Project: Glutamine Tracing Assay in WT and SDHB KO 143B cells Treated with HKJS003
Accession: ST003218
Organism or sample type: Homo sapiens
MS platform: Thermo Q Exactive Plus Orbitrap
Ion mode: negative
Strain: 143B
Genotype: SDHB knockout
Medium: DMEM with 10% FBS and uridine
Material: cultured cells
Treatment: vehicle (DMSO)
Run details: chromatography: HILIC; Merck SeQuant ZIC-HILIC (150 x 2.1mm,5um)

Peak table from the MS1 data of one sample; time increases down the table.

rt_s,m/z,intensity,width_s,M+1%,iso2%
900,170.046,9.8e4,30,-,-
900,192.077,9.5e4,32,-,-
900,132.039,7.7e4,30,-,-
900,174.041,7.5e4,28,-,-
900,220.084,7.5e4,7,-,-
900,92.032,6.4e4,57,-,-
900,141.066,6.1e4,35,-,-
900,217.084,5.9e4,10,-,-
900,164.057,5.5e4,15,-,-
902,107.037,9.9e4,17,-,-
907,84.027,6.6e4,73,-,-
907,156.041,6.5e4,28,-,-
907,139.014,6.0e4,15,-,-
907,93.045,5.6e4,6,-,-
907,197.083,5.4e4,10,-,-
909,117.020,2.4e5,7,-,-
909,188.093,1.0e5,7,-,-
909,182.056,8.5e4,13,-,-
909,146.046,8.0e4,14,-,-
909,218.104,7.9e4,17,-,-
909,163.051,7.8e4,9,-,-
909,176.065,7.0e4,6,-,-
909,180.041,6.9e4,7,-,-
909,160.070,6.5e4,6,-,-
909,201.089,6.1e4,13,-,-
909,217.084,6.0e4,7,-,-
909,129.038,5.8e4,128,-,-
909,108.032,5.8e4,7,-,-
909,197.058,5.7e4,10,-,-
909,186.042,5.3e4,7,-,-
912,196.910,5.6e4,45,-,-
917,117.020,2.7e5,6,-,-
919,109.003,6.7e4,14,-,-
919,206.068,6.2e4,7,-,-
919,158.054,5.7e4,17,-,-
919,151.039,5.6e4,64,-,-
919,187.073,5.5e4,9,-,-
919,164.057,5.3e4,7,-,-
920,141.066,6.4e4,20,-,-
920,121.003,6.0e4,14,-,-
925,117.020,1.5e5,6,-,-
931,117.020,1.9e5,6,-,-
931,142.050,6.3e4,17,-,-
932,128.913,5.6e4,17,-,-
936,117.020,3.4e5,10,-,-
936,109.003,1.1e5,10,-,-
936,108.032,9.7e4,7,-,-
936,220.084,9.5e4,11,-,-
936,187.073,8.3e4,12,-,-
936,158.054,8.2e4,16,-,-
936,164.057,7.9e4,10,-,-
936,156.041,7.7e4,25,-,-
936,176.065,7.7e4,17,-,-
936,139.014,7.4e4,23,-,-
936,181.072,6.9e4,13,-,-
936,121.003,6.8e4,10,-,-
936,132.031,6.5e4,6,-,-
936,151.070,6.4e4,10,-,-
936,93.045,6.3e4,25,-,-
936,137.071,6.1e4,10,-,-
936,209.068,5.9e4,7,-,-
936,141.066,5.6e4,7,-,-
936,204.052,5.5e4,10,-,-
936,99.008,5.5e4,52,-,-
938,136.039,6.8e4,123,-,-
938,174.030,6.4e4,12,-,-
938,130.058,5.7e4,7,-,-
939,162.893,7.5e4,33,-,-
942,215.057,1.1e5,48,-,-
942,150.001,6.3e4,16,-,-
944,130.094,7.3e4,48,-,-
945,164.115,5.3e4,16,-,-
946,96.959,5.3e4,10,-,-
948,133.065,6.7e4,38,-,-
948,162.041,5.4e4,6,-,-
949,182.963,7.1e4,32,-,-
949,127.039,6.6e4,12,-,-
949,207.052,5.7e4,15,-,-
949,134.054,5.7e4,6,-,-
952,80.010,5.8e4,33,-,-
952,92.013,5.7e4,7,-,-
957,118.050,7.4e4,9,-,-
958,119.043,6.5e4,9,-,-
958,96.959,6.2e4,15,-,-
958,188.082,5.5e4,20,-,-
960,117.020,3.6e5,19,-,-
960,121.003,9.1e4,22,-,-
960,109.003,9.1e4,22,-,-
960,72.992,8.8e4,6,-,-
960,164.057,8.7e4,28,-,-
960,201.089,8.5e4,48,-,-
960,188.046,8.2e4,42,-,-
960,186.067,7.6e4,32,-,-
960,186.041,7.5e4,26,-,-
960,168.077,6.9e4,9,-,-
960,197.058,6.8e4,10,-,-
960,148.070,6.7e4,9,-,-
960,192.089,6.1e4,6,-,-
960,207.052,6.0e4,25,-,-
960,201.041,6.0e4,6,-,-
960,190.081,5.9e4,13,-,-
960,171.031,5.8e4,6,-,-
960,123.067,5.7e4,12,-,-
961,131.043,6.4e4,12,-,-
962,140.071,5.7e4,10,-,-
962,163.039,5.5e4,7,-,-
964,84.027,8.9e4,28,-,-
964,139.061,5.3e4,7,-,-
968,164.115,5.7e4,10,-,-
968,136.949,5.5e4,9,-,-
970,140.965,6.2e4,23,-,-
970,128.913,5.7e4,32,-,-
970,149.060,5.7e4,10,-,-
973,117.020,3.6e5,10,-,-
973,76.003,2.9e5,7,-,-
973,104.024,2.2e5,9,-,-
973,72.992,1.2e5,9,-,-
973,112.003,1.1e5,38,-,-
973,181.072,1.1e5,7,-,-
973,76.987,1.1e5,6,-,-
973,176.065,9.9e4,29,-,-
973,106.036,9.5e4,26,-,-
973,174.030,8.9e4,7,-,-
973,162.041,8.9e4,6,-,-
973,204.052,8.6e4,9,-,-
973,132.031,8.4e4,7,-,-
973,92.013,8.2e4,12,-,-
973,186.067,8.1e4,20,-,-
973,151.070,8.0e4,13,-,-
973,93.045,7.7e4,28,-,-
973,137.071,7.7e4,36,-,-
973,216.052,7.5e4,16,-,-
973,195.052,7.1e4,7,-,-
973,192.089,7.0e4,7,-,-
973,166.025,6.9e4,6,-,-
973,165.066,6.3e4,13,-,-
973,200.173,6.2e4,22,-,-
973,201.041,6.2e4,6,-,-
973,111.008,6.2e4,22,-,-
973,153.041,6.2e4,6,-,-
973,102.018,5.9e4,7,-,-
973,112.998,5.7e4,15,-,-
973,171.030,5.7e4,7,-,-
973,118.932,5.7e4,48,-,-
973,235.953,5.6e4,19,-,-
973,219.007,5.5e4,17,-,-
973,150.001,5.4e4,16,-,-
973,89.036,5.3e4,6,-,-
976,128.913,7.2e4,10,-,-
977,80.010,5.5e4,7,-,-
978,172.105,5.7e4,10,-,-
980,161.913,6.3e4,25,-,-
